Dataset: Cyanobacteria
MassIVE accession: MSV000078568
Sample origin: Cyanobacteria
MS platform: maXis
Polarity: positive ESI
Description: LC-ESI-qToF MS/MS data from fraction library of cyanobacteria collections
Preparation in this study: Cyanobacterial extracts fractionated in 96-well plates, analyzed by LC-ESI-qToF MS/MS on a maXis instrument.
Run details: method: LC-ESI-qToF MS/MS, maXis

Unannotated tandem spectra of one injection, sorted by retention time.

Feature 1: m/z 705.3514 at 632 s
strong (>30%): 569.3806 570.3832
medium (5-30%): 430.9074 457.2593 498.9052 522.9968 569.4634 571.3788
weak (<5%): 703.0521 703.4189

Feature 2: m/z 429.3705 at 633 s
strong (>30%): 429.3715
medium (5-30%): 135.0823 175.1095 226.9523 427.2819
weak (<5%): 147.0827 151.1245 225.1668 253.1963 287.0606

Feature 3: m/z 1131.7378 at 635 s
strong (>30%): 585.3544 586.3532
medium (5-30%): 583.3866 587.3556 588.3600
weak (<5%): 294.9448 320.8831 495.3504 569.3826 585.4639

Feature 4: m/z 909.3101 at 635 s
strong (>30%): 158.9643 226.9515 362.9246 569.3789
medium (5-30%): 252.8797 320.8655 494.5686 570.3785 571.3848 624.2740

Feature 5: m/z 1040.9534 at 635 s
strong (>30%): 494.5646 495.5676
medium (5-30%): 226.9519 430.9161 496.5674 498.8989 570.3790
weak (<5%): 158.9648 362.9265 569.3763

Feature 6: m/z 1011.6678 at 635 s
strong (>30%): 466.5345 1011.6672
medium (5-30%): 158.9746 226.9509 335.2179 463.4043 465.3858 467.5369 685.4677 699.4327

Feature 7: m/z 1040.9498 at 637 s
strong (>30%): 492.4029 494.5652 495.5662
medium (5-30%): 158.9659 226.9485 493.4053 496.5687 498.8972
weak (<5%): 569.3821 570.3793

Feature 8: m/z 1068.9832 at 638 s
strong (>30%): 522.5961 523.5987
medium (5-30%): 524.6031
weak (<5%): 200.9941 291.2035 405.1799 422.8902 520.5532 523.3707 997.6971

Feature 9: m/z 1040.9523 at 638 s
strong (>30%): 494.5647 495.5682
medium (5-30%): 226.9496 270.2413 492.3982 493.3996 496.5705 498.8983
weak (<5%): 430.9112 494.4093

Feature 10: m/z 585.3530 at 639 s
strong (>30%): 569.3820 585.3537
medium (5-30%): 305.1347 441.3019 519.3148 547.4178 570.3873 582.3885 582.9023 583.4013

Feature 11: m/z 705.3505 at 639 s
strong (>30%): 569.3777 570.3817
medium (5-30%): 226.9524 345.1301 430.6988 457.2522 571.3839 572.3945
weak (<5%): 158.9603 637.3467

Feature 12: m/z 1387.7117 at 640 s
strong (>30%): 226.9514 294.9381 841.3327
medium (5-30%): 158.9644 227.9507 566.8932 569.3801 570.3757 840.0696 842.3220

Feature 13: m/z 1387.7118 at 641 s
strong (>30%): 226.9507 294.9373 841.3298
medium (5-30%): 158.9632 227.9543 566.8873 569.3784 839.5726 840.5892 842.3322

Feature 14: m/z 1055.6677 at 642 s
strong (>30%): 508.5770 569.3767 570.3805 637.3715
medium (5-30%): 441.2929 442.3053 509.2813 509.5805 784.5024 850.0512

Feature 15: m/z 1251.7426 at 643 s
strong (>30%): 569.3776 570.3817
medium (5-30%): 226.9520 457.2513 571.3904 572.3902 705.3678 709.3004 1115.7770 1116.7721

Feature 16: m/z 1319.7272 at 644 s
strong (>30%): 158.9646 226.9512 773.3441
medium (5-30%): 169.1006 227.9540 430.9097 569.3756 570.3840 774.3472 775.3499

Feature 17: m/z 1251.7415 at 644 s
strong (>30%): 569.3806 570.3824
medium (5-30%): 226.9496 288.9254 362.9319 457.2525 571.3908 702.8786 1115.7699 1116.7670

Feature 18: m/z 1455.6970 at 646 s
strong (>30%): 226.9506 362.9271 363.9305 569.3798
medium (5-30%): 158.9642 430.9106 702.8681 909.3145 910.3304 1116.7744

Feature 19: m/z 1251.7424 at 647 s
strong (>30%): 569.3810 570.3801
medium (5-30%): 226.9489 294.9442 457.2429 458.2604 571.3854 702.8575 1115.7760 1117.7560

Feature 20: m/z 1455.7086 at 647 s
strong (>30%): 226.9518 362.9235 909.3226
medium (5-30%): 227.9532 259.3194 569.3748 570.3761 702.8697 1116.7997 1117.7961

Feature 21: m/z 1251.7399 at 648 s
strong (>30%): 569.3824
medium (5-30%): 226.9497 294.9398 570.3806 702.8540 702.8961 705.3583 710.3057 838.8419 1115.7706

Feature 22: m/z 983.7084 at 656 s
strong (>30%): 441.2979 569.3813
medium (5-30%): 442.3004 570.3834
weak (<5%): 315.1558 457.2552

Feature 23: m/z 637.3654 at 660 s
strong (>30%): 569.3807 570.3826
medium (5-30%): 457.2550 571.3816
weak (<5%): 345.1324 567.8180 569.5057 570.1003 572.3821 582.6310

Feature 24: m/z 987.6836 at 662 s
strong (>30%): 441.2980 569.3812
medium (5-30%): 442.3012 570.3845
weak (<5%): 315.1569 443.3026 457.2561 571.3855 987.6859

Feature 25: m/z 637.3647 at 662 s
strong (>30%): 569.3798 570.3806
medium (5-30%): 457.2578 571.3844
weak (<5%): 345.1301 568.5391 572.3852 610.4072 634.4316 637.3568

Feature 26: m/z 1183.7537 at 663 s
strong (>30%): 569.3810 570.3843 637.3655
medium (5-30%): 571.3855 638.3706 639.3684
weak (<5%): 226.9498 457.2556 1115.7758 1116.7687

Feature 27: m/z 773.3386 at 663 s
strong (>30%): 158.9649 226.9522
medium (5-30%): 159.9680 227.9545 569.3904
weak (<5%): 90.9779 119.0197 168.1804 227.0076 352.8961

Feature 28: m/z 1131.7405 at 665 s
strong (>30%): 585.3531 586.3578
medium (5-30%): 583.3883 587.3574
weak (<5%): 582.9916 584.3975 586.4313 588.3600 589.8477 997.6993

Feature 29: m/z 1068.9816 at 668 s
strong (>30%): 522.5959 523.5975
medium (5-30%): 524.6109 997.6919
weak (<5%): 359.6664 521.4492 525.5968 526.3681 999.7007 1066.7126

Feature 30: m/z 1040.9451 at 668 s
strong (>30%): 494.5641
medium (5-30%): 158.9652 226.9525 362.9241 495.5686 498.8985 569.3776
weak (<5%): 218.8708 413.9535 498.9546
